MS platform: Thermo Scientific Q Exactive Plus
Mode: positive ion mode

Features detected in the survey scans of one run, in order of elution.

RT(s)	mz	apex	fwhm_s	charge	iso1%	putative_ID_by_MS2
397	321.1082	6.6e6	4	1	16
402	114.0913	1.5e7	16	-	-
405	321.1083	5.7e6	4	1	16	C15H17N2O6+
406	520.3324	3.9e7	4	1	24
406	503.3059	6.7e6	4	1	24
412	416.2489	1.1e7	4	1	18
413	534.3116	6.9e6	11	1	23
414	323.1602	4.8e6	7	1	17
418	114.0913	1.4e7	8	-	-
420	564.3589	3.2e7	4	1	27	dodecaethylene glycol, C24H50O13 [M+NH4]+
420	547.3321	5.8e6	4	1	27
428	578.3380	5.3e6	11	1	28
429	114.0913	1.4e7	16	-	-
431	460.2750	1.1e7	4	1	21
433	608.3846	2.9e7	4	1	29	HO-PEG13-OH, C26H54O14 [M+NH4]+
433	296.1830	6.3e6	3	2	28
433	304.6961	4.6e6	3	2	28
441	622.3641	5.4e6	10	1	28
445	652.4107	2.1e7	4	1	32	C28H62NO15+
445	335.2224	1.9e7	4	2	32
445	326.7093	1.4e7	4	2	31
445	318.1961	1.1e7	4	2	30
447	504.3008	1.0e7	4	1	24
449	206.0812	1.1e7	4	1	12	Indolelactic acid, C11H11NO3 [M+H]+
451	114.0913	1.3e7	11	-	-
456	357.2355	3.1e7	3	2	35
456	348.7224	1.9e7	3	2	35
456	340.2092	1.3e7	3	2	32
456	696.4368	1.1e7	3	1	35
462	548.3271	9.3e6	4	1	27
463	114.0913	1.3e7	22	-	-
464	364.2252	6.1e6	9	2	33
467	379.2487	3.6e7	4	2	36
467	370.7356	2.1e7	4	2	36
467	362.2223	1.3e7	4	2	34
467	740.4632	6.6e6	4	1	35
474	386.2383	8.8e6	10	2	34
476	592.3534	9.1e6	4	1	27
477	401.2618	3.7e7	4	2	40
477	392.7485	2.1e7	4	2	38
477	384.2353	1.1e7	4	2	38
477	784.4893	4.3e6	4	1	38
484	408.2514	7.8e6	9	2	38
484	360.1652	4.3e6	4	1	16
485	114.0913	1.2e7	14	-	-
486	423.2746	3.8e7	4	2	41
486	414.7615	2.3e7	4	2	39
486	406.2483	1.3e7	4	2	41
488	636.3795	7.1e6	4	1	29
493	430.2646	8.3e6	9	2	39
495	445.2879	3.8e7	4	2	43
495	436.7748	2.0e7	3	2	44
495	428.2616	1.1e7	3	2	42
497	114.0913	1.2e7	19	-	-
500	680.4059	6.1e6	4	1	33
502	452.2776	8.4e6	8	2	44
503	467.3008	3.7e7	3	2	45
503	458.7876	2.0e7	3	2	45
503	450.2744	1.0e7	3	2	44
503	404.1913	6.5e6	5	1	19
510	474.2906	7.6e6	9	2	43
510	371.2330	7.4e6	4	2	33
511	489.3139	3.3e7	4	2	49
511	480.8007	1.6e7	4	2	47
511	472.2875	8.5e6	4	2	46
512	98.9841	6.3e6	3	-	-
515	183.0780	8.2e7	5	1	7
515	114.0913	1.1e7	62	-	-
515	155.0467	9.5e6	5	1	4
517	496.3035	7.4e6	8	2	47
518	511.3269	3.1e7	3	2	48
518	502.8137	1.5e7	3	2	51
518	494.3006	9.1e6	3	2	48
518	448.2175	8.1e6	5	1	22
520	393.2462	1.1e7	3	2	35
520	384.7330	4.6e6	3	2	34
525	533.3399	3.0e7	4	2	53
525	524.8267	1.3e7	4	2	50
525	518.3166	7.9e6	8	2	46
525	516.3136	7.3e6	4	2	47
525	319.1652	5.7e6	4	1	18
529	406.7459	4.8e6	4	2	37
530	415.2591	1.0e7	4	2	40
532	555.3534	2.9e7	3	2	54
532	546.8400	1.3e7	3	2	55
532	492.2437	8.9e6	4	1	24
532	540.3297	7.1e6	8	2	50
532	538.3268	7.0e6	3	2	51
538	437.2724	1.2e7	3	2	43
538	428.7592	5.3e6	3	2	43
538	577.3664	2.3e7	4	2	56
538	568.8532	1.0e7	4	2	56
538	562.3430	6.2e6	7	2	50
538	560.3400	5.6e6	4	2	54
542	319.1653	5.9e6	4	1	18	C17H23N2O4+
544	599.3792	1.8e7	4	2	57
544	590.8660	7.0e6	4	2	60
544	536.2696	6.8e6	5	1	29
544	405.5977	4.5e6	3	3	56
544	582.3528	4.3e6	3	2	63
